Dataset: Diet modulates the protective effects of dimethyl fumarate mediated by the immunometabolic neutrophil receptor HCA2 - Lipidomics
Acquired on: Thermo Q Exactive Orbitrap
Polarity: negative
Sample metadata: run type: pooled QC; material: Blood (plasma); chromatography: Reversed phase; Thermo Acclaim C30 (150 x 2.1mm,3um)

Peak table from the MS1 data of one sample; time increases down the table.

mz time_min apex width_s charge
709.506 6.90 8.9e4 10 -
937.513 6.90 8.5e4 8 -
967.523 6.90 8.0e4 12 -
1103.499 6.90 8.0e4 7 -
1008.470 6.90 7.9e4 24 -
1049.441 6.90 7.5e4 7 -
845.482 6.90 7.3e4 10 -
586.451 6.90 7.3e4 19 -
868.514 6.90 7.2e4 7 -
660.461 6.90 5.5e4 13 -
756.518 6.90 4.4e4 10 -
923.497 6.93 7.7e5 12 1
686.521 6.93 4.1e5 10 1
604.462 6.93 3.8e5 13 1
890.518 6.93 2.8e5 13 1
816.540 6.93 2.5e5 18 1
732.527 6.93 2.3e5 9 -
843.518 6.93 1.8e5 10 1
763.561 6.93 1.8e5 10 -
1026.491 6.93 1.7e5 10 -
913.468 6.93 1.3e5 13 -
1531.045 6.93 1.3e5 8 -
446.376 6.93 1.2e5 10 -
866.555 6.93 1.1e5 14 1
1094.477 6.93 1.1e5 8 1
940.485 6.93 7.7e4 22 -
1162.466 6.93 7.5e4 10 -
1117.430 6.93 7.0e4 8 -
1516.835 6.98 5.2e5 11 1
900.526 6.98 4.2e5 12 -
968.513 6.98 3.9e5 9 -
1289.757 6.98 2.2e5 9 -
1104.489 6.98 1.2e5 6 -
818.499 6.98 1.2e5 20 -
801.538 6.98 9.4e4 10 -
1130.420 6.98 6.5e4 13 -
804.510 6.98 5.6e4 27 -
915.599 7.01 7.9e5 11 1
790.485 7.01 5.0e5 16 1
969.610 7.01 4.1e5 11 1
806.497 7.01 2.4e5 12 1
994.449 7.01 1.7e5 16 -
1189.755 7.01 1.6e5 18 1
718.549 7.01 1.5e5 8 -
1227.746 7.01 1.1e5 11 -
1305.698 7.01 9.3e4 11 -
1170.509 7.01 7.8e4 14 -
737.521 7.01 6.0e4 23 -
294.179 7.01 3.8e4 22 -
894.586 7.01 3.7e4 18 -
1506.753 7.06 7.1e5 11 1
966.547 7.06 5.4e5 14 1
1191.770 7.06 4.5e5 13 1
858.473 7.06 3.3e5 16 1
1034.535 7.06 3.0e5 11 1
652.456 7.06 2.8e5 13 -
1574.742 7.06 2.8e5 14 1
838.539 7.06 2.7e5 14 1
926.461 7.06 1.9e5 16 1
1102.522 7.06 1.8e5 11 1
1132.754 7.06 1.4e5 11 -
1097.695 7.06 1.0e5 11 -
482.430 7.06 6.7e4 33 -
778.499 7.06 5.8e4 19 -
749.545 7.10 7.7e5 11 1
916.533 7.10 5.4e5 19 1
689.524 7.10 2.8e5 11 -
984.520 7.10 2.7e5 22 1
1354.783 7.10 1.9e5 9 -
925.506 7.10 1.4e5 19 -
843.558 7.10 1.3e5 19 -
1120.493 7.10 1.3e5 25 1
600.466 7.10 1.1e5 24 -
792.539 7.10 1.1e5 25 1
843.504 7.10 1.0e5 12 -
820.566 7.10 8.2e4 28 -
1188.482 7.10 7.2e4 20 -
531.441 7.10 7.0e4 49 -
949.512 7.15 9.1e5 14 1
688.492 7.15 8.8e5 17 1
1017.500 7.15 5.1e5 17 1
1085.487 7.15 3.8e5 14 1
819.516 7.15 2.2e5 22 -
884.489 7.15 2.0e5 14 1
1153.475 7.15 2.0e5 14 1
1052.507 7.15 1.8e5 22 1
1582.074 7.15 1.6e5 9 -
789.576 7.15 1.6e5 12 1
735.521 7.15 1.3e5 14 -
939.482 7.15 1.3e5 22 -
1221.460 7.15 1.1e5 19 -
925.551 7.15 1.0e5 9 -
686.477 7.15 9.4e4 12 -
712.540 7.15 9.0e4 29 -
1448.107 7.15 8.9e4 12 -
803.509 7.15 8.7e4 14 -
1586.044 7.15 8.0e4 11 -
1099.503 7.15 7.9e4 11 -
1167.700 7.20 8.9e5 11 1
1474.827 7.20 5.9e5 20 1
794.498 7.20 3.7e5 11 -
816.501 7.20 3.4e5 17 1
844.513 7.20 2.7e5 14 -
952.476 7.20 1.5e5 17 -
678.471 7.20 7.5e4 13 -
993.539 7.20 4.3e4 11 -
1151.706 7.25 6.4e5 11 1
1002.491 7.25 3.8e5 13 1
1127.707 7.25 3.1e5 10 -
1081.700 7.25 3.0e5 10 1
1070.478 7.25 2.7e5 10 1
645.510 7.25 2.3e5 11 -
1542.814 7.25 1.5e5 23 -
1235.686 7.25 1.4e5 11 -
1499.079 7.25 1.1e5 14 -
1289.447 7.25 6.5e4 23 -
866.517 7.29 7.4e5 13 1
670.526 7.29 5.8e5 10 1
934.504 7.29 5.1e5 13 1
716.534 7.29 5.0e5 10 1
1396.793 7.29 2.8e5 17 1
1287.742 7.29 2.1e5 14 -
1138.467 7.29 1.9e5 10 1
1206.456 7.29 1.1e5 10 -
760.492 7.34 4.6e5 17 1
630.477 7.34 2.1e5 14 1
810.507 7.34 2.0e5 11 -
873.671 7.34 1.2e5 23 1
1764.065 7.34 8.7e4 11 1
1712.087 7.34 8.2e4 14 -
1350.471 7.34 7.7e4 11 -
1136.481 7.34 6.3e4 11 -
1780.073 7.34 4.7e4 11 -
592.435 7.37 9.3e5 14 1
1078.522 7.37 5.5e5 17 1
818.556 7.37 5.4e5 20 1
1146.510 7.37 4.0e5 17 1
1214.497 7.37 2.4e5 17 1
481.426 7.37 2.0e5 27 -
1790.081 7.37 1.9e5 12 1
1164.483 7.37 1.6e5 20 1
1282.483 7.37 1.5e5 14 -
864.532 7.37 1.4e5 11 1
1232.468 7.37 1.4e5 12 -
932.519 7.37 1.2e5 11 -
720.444 7.37 1.2e5 14 -
874.472 7.37 1.1e5 14 -
1000.507 7.37 1.0e5 14 1
1628.090 7.37 9.0e4 23 1
1646.066 7.37 8.9e4 14 -
927.537 7.37 8.9e4 20 -
1697.083 7.37 8.6e4 11 -
891.551 7.37 8.5e4 11 -
788.430 7.37 8.3e4 11 -
758.537 7.37 8.1e4 25 -
1068.494 7.37 8.0e4 14 -
847.654 7.37 7.1e4 14 -
1579.078 7.37 6.7e4 14 -
986.574 7.37 6.1e4 14 -
975.533 7.37 5.4e4 12 -
1123.547 7.37 4.6e4 14 -
960.519 7.43 7.7e5 18 1
1028.507 7.43 5.1e5 18 1
1604.088 7.43 4.1e5 15 1
1096.494 7.43 3.0e5 18 1
1740.065 7.43 2.7e5 15 1
1654.108 7.43 2.6e5 12 1
1722.097 7.43 2.1e5 12 1
1808.053 7.43 2.1e5 13 1
918.588 7.43 1.6e5 14 1
868.571 7.43 1.5e5 41 1
1422.808 7.43 1.5e5 12 1
888.576 7.43 1.5e5 17 -
1858.070 7.43 1.3e5 12 -
1876.040 7.43 1.2e5 18 1
770.500 7.43 1.2e5 12 -
1944.026 7.43 1.1e5 13 1
786.529 7.43 9.8e4 20 -
886.543 7.43 8.1e4 14 1
956.566 7.43 7.8e4 11 -
959.536 7.43 7.5e4 14 -
1715.054 7.43 7.4e4 14 -
936.559 7.43 5.6e4 12 -
978.491 7.48 7.6e5 13 1
771.566 7.48 5.0e5 15 1
1046.479 7.48 4.5e5 16 1
820.514 7.48 4.4e5 16 1
1554.073 7.48 3.7e5 13 1
721.550 7.48 3.4e5 13 -
831.503 7.48 3.2e5 23 1
1672.078 7.48 3.0e5 15 1
1622.062 7.48 2.7e5 13 1
1114.465 7.48 2.7e5 13 -
1690.050 7.48 2.6e5 13 1
1504.058 7.48 2.4e5 18 -
870.586 7.48 2.0e5 16 1
1573.050 7.48 1.9e5 12 -
1758.037 7.48 1.9e5 13 1
1182.452 7.48 1.8e5 13 -
711.545 7.48 1.7e5 18 -
1708.027 7.48 1.5e5 18 -
1826.023 7.48 1.2e5 14 1
1611.046 7.48 9.9e4 19 1
579.439 7.48 9.3e4 29 -
1664.048 7.48 7.5e4 14 -
1661.068 7.48 7.1e4 20 1
1798.033 7.48 6.6e4 23 -
378.153 7.48 5.1e4 47 -
901.543 7.53 5.0e5 16 1
842.555 7.53 2.2e5 16 -
696.542 7.53 1.8e5 9 -
632.493 7.59 6.4e5 13 -
1530.074 7.59 2.8e5 10 -
916.533 7.59 2.4e5 16 -
1598.065 7.59 2.3e5 13 1
1372.792 7.59 1.9e5 19 -
614.482 7.59 1.0e5 23 -
927.493 7.59 1.0e5 13 -
1004.506 7.63 6.8e5 17 1
1556.088 7.63 5.4e5 20 1
847.598 7.63 5.4e5 17 1
907.534 7.63 4.5e5 13 -
1624.077 7.63 4.1e5 17 1
1072.495 7.63 3.8e5 17 1
1580.089 7.63 3.6e5 20 1
705.555 7.63 3.1e5 13 -
781.487 7.63 2.9e5 16 1
1692.064 7.63 2.8e5 20 1
1648.080 7.63 2.5e5 20 1
795.520 7.63 2.5e5 13 -
800.467 7.63 2.3e5 17 -
1717.068 7.63 2.2e5 13 -
1140.481 7.63 1.9e5 17 -
1760.052 7.63 1.9e5 26 -
1828.038 7.63 1.5e5 19 -
1734.043 7.63 1.5e5 22 -
1665.065 7.63 1.2e5 13 1
1834.058 7.63 7.3e4 17 -
1674.093 7.69 9.5e5 17 1
786.507 7.69 8.8e5 14 1
1742.080 7.69 7.0e5 17 1
559.473 7.69 4.9e5 20 1
361.163 7.69 4.5e5 61 -
894.586 7.69 4.2e5 17 1
1810.067 7.69 3.9e5 14 1
844.570 7.69 3.1e5 25 1
1878.050 7.69 2.6e5 14 1
2616.596 7.69 2.5e5 23 -
2431.635 7.69 2.0e5 23 -
932.563 7.69 1.6e5 14 -
1785.057 7.69 1.5e5 17 -
976.506 7.69 1.4e5 14 1
745.502 7.69 1.3e5 14 -
2567.596 7.69 1.3e5 23 -
1852.041 7.69 1.0e5 17 -
864.575 7.74 7.0e5 17 1
1793.097 7.74 6.9e5 14 -
796.514 7.74 6.5e5 14 1
1122.510 7.74 4.8e5 17 1
840.531 7.74 4.0e5 17 1
1860.082 7.74 3.7e5 11 -
1630.104 7.74 3.2e5 19 1
1190.497 7.74 2.8e5 14 -
2548.614 7.74 2.7e5 23 1
867.549 7.74 2.3e5 14 -
2413.665 7.74 2.2e5 20 1
1585.120 7.74 2.1e5 30 -
1766.078 7.74 1.7e5 14 -
2482.644 7.74 1.7e5 27 -
1000.550 7.74 1.5e5 14 -
1788.081 7.74 1.2e5 36 -
2618.600 7.74 1.1e5 23 -
2565.581 7.74 9.5e4 26 -
1896.028 7.74 8.6e4 20 -
862.561 7.81 5.3e5 20 1
1800.057 7.81 4.7e5 10 -
808.550 7.81 2.6e5 16 -
2471.601 7.81 1.5e5 20 -
2554.588 7.81 1.4e5 17 -
1718.054 7.86 9.4e5 20 -
1613.060 7.86 8.6e5 13 1
994.498 7.86 8.5e5 9 -
703.540 7.86 7.4e5 13 -
1732.069 7.86 6.2e5 13 1
1740.028 7.86 6.1e5 12 1
602.483 7.86 5.7e5 12 -
1637.060 7.86 5.6e5 16 1
1062.483 7.86 5.1e5 9 -
771.519 7.86 4.8e5 16 1
1682.048 7.86 4.7e5 10 -
2498.601 7.86 2.8e5 23 1
2589.576 7.86 2.0e5 30 1
2624.581 7.86 2.0e5 16 1
1809.022 7.86 1.7e5 19 -
2630.572 7.86 1.6e5 23 -
2473.600 7.86 1.3e5 19 -
2725.534 7.86 1.2e5 20 -
315.041 7.86 1.1e5 29 -
2636.580 7.86 1.0e5 34 -
1582.103 7.91 7.6e5 16 1
1775.050 7.91 7.4e5 12 1
1632.118 7.91 6.8e5 16 1
2420.625 7.91 5.2e5 12 1
1651.097 7.91 4.3e5 26 1
2557.596 7.91 3.8e5 16 -
1843.037 7.91 3.5e5 12 -
1700.111 7.91 3.4e5 16 1
2488.612 7.91 2.7e5 12 1
2519.581 7.91 2.4e5 16 1
2545.586 7.91 2.2e5 20 1
1764.040 7.91 2.0e5 20 -
2463.602 7.91 1.9e5 20 1
1845.045 7.91 1.8e5 26 -
782.534 7.91 1.6e5 23 -
2433.642 7.91 1.5e5 27 -
1911.024 7.91 1.4e5 26 -
2580.590 7.91 1.3e5 37 -
2396.626 7.91 1.2e5 13 -
2613.578 7.91 1.2e5 23 1
2606.584 7.91 1.2e5 23 -
2455.630 7.91 1.1e5 20 -
2540.606 7.91 1.0e5 26 -
1913.035 7.91 9.8e4 26 -
1836.081 7.91 9.8e4 29 -
1744.092 7.97 9.4e5 13 1
840.577 7.97 7.8e5 16 1
870.587 7.97 5.7e5 20 1
1801.067 7.97 5.2e5 19 1
816.531 7.97 4.8e5 13 1
712.493 7.97 4.3e5 13 -
1812.082 7.97 4.3e5 16 1
2446.641 7.97 4.0e5 13 -
2583.610 7.97 3.5e5 10 1
2516.633 7.97 3.0e5 10 -
1109.693 7.97 3.0e5 13 -
1768.092 7.97 3.0e5 19 1
1880.068 7.97 2.8e5 19 1
1063.690 7.97 2.6e5 13 -
843.551 7.97 2.6e5 16 -
908.564 7.97 2.5e5 16 -
2514.619 7.97 2.5e5 20 -
717.520 7.97 2.1e5 13 -
2550.625 7.97 2.0e5 27 1
2651.583 7.97 1.6e5 20 1
2572.597 7.97 1.4e5 23 -
405.189 7.97 1.3e5 52 -
2574.597 7.97 1.3e5 16 -
2692.575 7.97 1.3e5 13 1
1790.062 7.97 1.2e5 23 -
938.575 7.97 1.1e5 17 -
2568.604 7.97 1.0e5 36 -
2619.598 7.97 9.5e4 19 -
2659.580 7.97 9.0e4 30 -
1030.523 8.01 8.4e5 23 1
1615.073 8.01 6.7e5 27 1
1019.510 8.01 6.4e5 20 1
1087.496 8.01 3.4e5 17 1
752.523 8.01 3.2e5 13 -
1869.051 8.01 2.4e5 23 1
1689.100 8.01 2.3e5 20 1
1720.075 8.01 1.9e5 26 -
1937.038 8.01 1.6e5 23 1
708.519 8.01 1.6e5 10 -
830.495 8.01 1.6e5 19 -
2532.592 8.01 1.5e5 26 1
1125.557 8.01 1.4e5 13 -
1036.551 8.01 1.3e5 13 -
2601.593 8.01 1.2e5 23 -
2668.589 8.01 9.4e4 23 -
1662.094 8.01 9.3e4 19 -
969.494 8.08 7.7e5 13 1
684.542 8.08 5.7e5 13 -
1098.511 8.08 4.3e5 26 1
1037.481 8.08 4.0e5 14 1
782.499 8.08 3.8e5 13 -
1683.060 8.08 3.5e5 29 1
1751.043 8.08 2.7e5 39 1
1819.032 8.08 2.3e5 23 1
1105.470 8.08 2.3e5 14 -
1166.498 8.08 2.0e5 26 1
1155.484 8.08 1.7e5 13 -
823.597 8.08 1.6e5 43 -
969.566 8.08 1.5e5 13 -
1589.064 8.08 1.4e5 14 -
1234.485 8.08 1.3e5 17 -
1044.540 8.08 1.3e5 17 -
1887.028 8.08 1.3e5 17 -
362.167 8.08 1.1e5 17 -
719.487 8.13 1.5e5 23 -
926.592 8.13 1.2e5 12 -
888.502 8.19 5.6e5 12 -
995.511 8.19 4.7e5 12 -
804.519 8.19 2.0e5 23 1
378.153 8.19 8.4e4 23 -
907.551 8.19 8.0e4 12 -
784.551 8.24 6.1e5 16 1
937.524 8.24 5.6e5 13 -
860.579 8.24 2.6e5 19 -
1787.071 8.24 1.6e5 29 -
1854.056 8.24 1.3e5 12 -
